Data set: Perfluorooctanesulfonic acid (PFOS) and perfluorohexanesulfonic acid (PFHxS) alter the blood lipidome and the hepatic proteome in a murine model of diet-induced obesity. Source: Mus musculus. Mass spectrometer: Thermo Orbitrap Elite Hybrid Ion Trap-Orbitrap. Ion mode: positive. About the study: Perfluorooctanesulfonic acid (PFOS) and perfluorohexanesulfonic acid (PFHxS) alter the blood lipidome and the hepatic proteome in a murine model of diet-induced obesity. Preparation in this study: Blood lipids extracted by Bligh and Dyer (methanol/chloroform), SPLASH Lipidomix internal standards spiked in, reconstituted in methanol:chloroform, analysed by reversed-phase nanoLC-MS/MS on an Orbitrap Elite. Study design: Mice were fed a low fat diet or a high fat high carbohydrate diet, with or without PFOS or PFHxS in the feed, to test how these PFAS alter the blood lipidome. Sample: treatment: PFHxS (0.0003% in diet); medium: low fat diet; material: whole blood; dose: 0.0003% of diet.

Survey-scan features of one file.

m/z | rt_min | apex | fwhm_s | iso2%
812.615 | 41.21 | 8.0e2 | 18 | -
366.373 | 41.21 | 7.6e2 | 18 | -
741.194 | 41.24 | 1.0e4 | 23 | 47
1072.306 | 41.24 | 9.9e3 | 116 | -
447.100 | 41.24 | 7.9e3 | 15 | 20
579.104 | 41.24 | 6.5e3 | 18 | -
762.197 | 41.24 | 5.8e3 | 20 | -
788.613 | 41.24 | 3.4e3 | 44 | -
637.126 | 41.24 | 3.1e3 | 56 | -
653.123 | 41.24 | 2.9e3 | 16 | -
493.048 | 41.24 | 2.3e3 | 21 | -
457.083 | 41.24 | 2.3e3 | 24 | -
747.608 | 41.24 | 2.2e3 | 24 | -
545.077 | 41.24 | 2.2e3 | 16 | -
443.334 | 41.24 | 2.2e3 | 52 | -
467.101 | 41.24 | 2.1e3 | 20 | -
999.289 | 41.24 | 2.1e3 | 20 | -
711.127 | 41.24 | 2.0e3 | 12 | -
1147.326 | 41.24 | 1.8e3 | 16 | -
354.668 | 41.24 | 1.7e3 | 25 | -
610.985 | 41.24 | 1.6e3 | 60 | -
378.222 | 41.24 | 1.5e3 | 20 | -
857.184 | 41.24 | 1.5e3 | 98 | -
395.063 | 41.24 | 1.5e3 | 19 | -
355.404 | 41.24 | 1.4e3 | 41 | -
549.058 | 41.24 | 1.3e3 | 21 | -
926.267 | 41.24 | 1.2e3 | 153 | -
908.238 | 41.24 | 1.2e3 | 108 | -
443.068 | 41.24 | 1.2e3 | 25 | -
435.079 | 41.24 | 1.1e3 | 25 | -
369.336 | 41.24 | 1.1e3 | 18 | -
655.121 | 41.24 | 1.0e3 | 121 | -
427.074 | 41.24 | 1.0e3 | 29 | -
1153.280 | 41.24 | 1.0e3 | 64 | -
531.102 | 41.24 | 1.0e3 | 140 | -
1221.346 | 41.24 | 9.9e2 | 96 | -
768.589 | 41.24 | 9.2e2 | 22 | -
854.249 | 41.24 | 9.1e2 | 12 | -
773.588 | 41.24 | 8.9e2 | 22 | -
619.097 | 41.24 | 8.0e2 | 12 | -
